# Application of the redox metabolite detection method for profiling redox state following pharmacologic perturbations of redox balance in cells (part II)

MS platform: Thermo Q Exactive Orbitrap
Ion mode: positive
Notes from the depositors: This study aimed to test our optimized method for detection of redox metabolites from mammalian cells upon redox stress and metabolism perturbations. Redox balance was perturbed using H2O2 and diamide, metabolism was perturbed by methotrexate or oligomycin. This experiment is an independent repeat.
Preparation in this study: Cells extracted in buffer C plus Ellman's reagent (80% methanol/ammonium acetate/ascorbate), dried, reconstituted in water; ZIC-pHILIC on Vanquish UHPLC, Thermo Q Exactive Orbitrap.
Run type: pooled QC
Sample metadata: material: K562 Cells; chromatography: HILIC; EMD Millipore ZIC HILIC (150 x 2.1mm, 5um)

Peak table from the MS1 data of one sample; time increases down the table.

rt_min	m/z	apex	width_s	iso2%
3.75	119.085	1.5e5	60	-
3.75	745.557	1.1e5	9	-
3.75	328.011	8.2e4	11	-
3.75	103.955	6.0e4	9	-
3.79	199.027	5.5e5	17	-
3.79	502.039	5.4e5	28	-
3.79	143.081	4.4e5	15	-
3.79	111.493	2.6e5	30	-
3.79	201.024	2.4e5	13	-
3.79	868.884	2.1e5	9	-
3.79	523.955	1.9e5	21	-
3.79	83.060	1.4e5	17	-
3.79	482.404	1.3e5	11	-
3.79	357.087	1.3e5	11	-
3.79	462.144	1.3e5	25	-
3.79	477.151	1.2e5	15	-
3.79	212.212	1.1e5	15	-
3.79	144.138	1.0e5	13	-
3.79	199.169	9.7e4	19	-
3.79	116.070	9.6e4	11	-
3.83	449.968	8.9e5	32	-
3.83	428.951	3.6e5	23	-
3.83	131.034	2.3e5	11	-
3.83	533.017	2.0e5	26	-
3.83	240.142	1.8e5	70	-
3.83	91.054	1.4e5	11	-
3.83	156.065	1.2e5	13	-
3.83	481.210	1.1e5	15	-
3.83	285.132	9.9e4	8	-
3.86	446.010	1.2e6	32	-
3.86	446.003	7.7e5	15	-
3.86	445.936	4.6e5	30	-
3.86	335.089	4.3e5	30	-
3.86	104.070	3.9e5	98	-
3.86	449.980	3.3e5	11	-
3.86	335.078	2.0e5	13	-
3.86	630.047	1.4e5	8	-
3.86	325.143	1.0e5	19	-
3.86	179.106	1.0e5	11	-
3.86	115.123	9.5e4	11	-
3.86	669.203	8.2e4	11	-
3.86	430.947	7.3e4	13	-
3.90	197.128	4.2e5	17	-
3.90	214.091	3.0e5	100	-
3.90	841.947	1.9e5	13	-
3.90	664.460	1.3e5	13	-
3.90	234.185	9.3e4	11	-
3.93	138.102	3.6e5	81	-
3.93	268.103	1.9e5	17	-
3.93	91.771	7.0e4	8	-
3.97	190.107	4.0e5	77	-
3.97	436.932	2.7e5	23	-
3.97	227.102	2.4e5	23	-
3.97	90.546	1.5e5	30	-
3.97	128.070	1.2e5	21	-
3.97	90.658	5.3e4	11	-
4.00	335.084	5.1e5	30	-
4.00	172.060	3.6e5	17	-
4.00	421.959	2.4e5	17	-
4.00	83.775	9.6e4	25	-
4.00	90.659	6.7e4	8	-
4.04	491.981	4.0e5	40	-
4.04	257.112	2.3e5	15	-
4.04	313.175	1.4e5	13	-
4.04	334.942	8.5e4	21	-
4.07	251.077	7.8e5	15	-
4.07	137.046	6.8e5	17	-
4.07	90.547	1.8e5	36	-
4.07	241.154	1.2e5	8	-
4.11	435.939	3.1e5	28	-
4.11	512.140	1.7e5	21	-
4.11	421.334	1.5e5	64	-
4.14	112.050	3.3e5	19	-
4.14	258.108	2.1e5	15	-
4.14	154.044	1.4e5	15	-
4.14	338.113	1.1e5	11	-
4.18	167.081	2.7e5	13	-
4.18	158.117	2.5e5	13	-
4.18	161.096	9.7e4	8	-
4.21	72.081	9.1e4	8	-
4.25	336.022	8.3e5	74	-
4.25	414.058	3.3e5	8	-
4.25	412.861	1.7e5	11	-
4.28	215.102	2.9e5	15	-
4.28	155.081	2.7e5	25	-
4.28	180.065	2.6e5	25	-
4.28	143.081	2.5e5	8	-
4.28	186.076	2.3e5	15	-
4.28	137.059	2.0e5	8	-
4.28	210.196	1.8e5	11	-
4.28	90.108	1.3e5	17	-
4.32	813.973	2.2e5	13	-
4.32	536.166	1.7e5	11	-
4.32	90.107	9.3e4	15	-
4.36	279.101	1.5e5	8	-
4.36	103.751	1.2e5	13	-
4.36	152.056	1.1e5	8	-
4.39	414.083	2.8e5	8	-
4.39	168.011	2.6e5	57	-
4.43	281.098	2.4e5	13	-
4.46	414.050	9.3e5	23	-
4.46	220.106	9.2e5	15	-
4.50	166.072	3.0e5	13	-
4.50	418.999	1.7e5	17	-
4.53	103.500	8.0e5	34	-
4.53	89.997	4.4e5	34	-
4.53	115.063	3.7e5	11	-
4.53	356.114	2.5e5	8	-
4.53	220.030	2.5e5	17	-
4.53	103.751	1.7e5	15	-
4.57	417.996	1.1e6	34	-
4.57	396.979	1.0e6	32	-
4.57	350.986	3.9e5	25	-
4.57	89.995	3.6e5	25	-
4.57	412.860	3.0e5	15	-
4.57	98.023	2.7e5	13	-
4.60	319.020	2.2e5	25	-
4.64	414.229	8.2e5	8	-
4.64	415.160	2.6e5	13	-
4.64	364.988	2.3e5	40	-
4.67	221.115	9.2e5	19	-
4.67	90.055	4.8e5	25	-
4.67	98.023	3.1e5	11	-
4.71	227.084	8.6e5	21	-
4.71	215.139	6.3e5	15	-
4.71	187.126	2.7e5	21	-
4.74	229.154	9.3e5	17	-
4.74	91.054	7.0e5	8	-
4.74	180.076	5.9e5	8	-
4.74	394.016	4.6e5	17	-
4.74	138.066	3.9e5	11	-
4.74	128.053	2.5e5	13	-
4.74	76.356	1.6e5	13	-
4.78	353.098	9.9e5	11	-
4.78	175.110	9.4e5	13	-
4.78	289.055	7.3e5	13	-
4.78	121.078	5.6e5	13	-
4.78	107.049	5.4e5	15	-
4.78	426.204	5.1e5	15	-
4.78	319.019	5.0e5	17	-
4.78	128.101	5.0e5	13	-
4.78	171.103	3.1e5	11	-
4.78	398.174	2.5e5	11	-
4.78	148.075	1.5e5	8	-
4.78	102.046	1.4e5	8	-
4.81	167.083	9.5e5	13	-
4.81	118.065	9.3e5	11	-
4.81	337.030	9.2e5	40	-
4.81	787.602	5.3e5	75	-
4.81	77.038	3.3e5	13	-
4.81	166.142	3.3e5	11	-
4.81	111.081	2.6e5	11	-
4.81	572.084	2.5e5	8	-
4.81	120.116	2.3e5	8	-
4.81	744.588	2.3e5	38	-
4.81	375.098	2.2e5	13	-
4.81	170.081	2.0e5	15	-
4.81	125.071	1.8e5	28	-
4.81	121.065	1.7e5	11	-
4.81	308.117	9.2e4	8	-
4.85	86.060	1.0e6	8	-
4.85	732.552	7.5e5	47	-
4.85	88.076	4.7e5	15	-
4.85	200.091	4.3e5	26	-
4.85	190.086	4.1e5	11	-
4.85	703.573	3.9e5	43	-
4.85	132.065	2.5e5	17	-
4.85	166.111	2.3e5	11	-
4.85	128.070	2.0e5	15	-
4.85	418.931	1.8e5	23	-
4.85	720.588	1.7e5	71	-
4.85	620.435	1.6e5	11	-
4.85	594.030	1.2e5	11	-
4.85	272.160	1.1e5	21	-
4.85	84.507	9.9e4	43	-
4.85	90.658	7.0e4	11	-
4.89	120.077	3.9e5	9	-
4.89	758.567	3.8e5	47	-
4.89	789.617	3.8e5	47	-
4.89	734.567	3.2e5	47	-
4.89	126.022	3.1e5	13	-
4.89	706.536	2.7e5	43	-
4.89	90.548	2.7e5	32	-
4.89	448.362	1.9e5	51	-
4.89	210.196	1.8e5	96	-
4.89	172.097	1.6e5	47	-
4.89	746.567	1.5e5	28	-
4.89	272.112	1.5e5	38	-
4.89	143.154	1.4e5	28	-
4.89	404.217	1.2e5	8	-
4.89	291.126	1.2e5	28	-
4.89	772.619	1.1e5	38	-
4.89	158.081	1.1e5	11	-
4.92	276.143	7.3e5	23	-
4.92	138.102	3.2e5	73	-
4.92	345.086	2.6e5	28	-
4.92	139.123	2.3e5	34	-
4.92	168.032	1.9e5	11	-
4.92	240.142	1.9e5	41	-
4.92	381.110	1.8e5	21	-
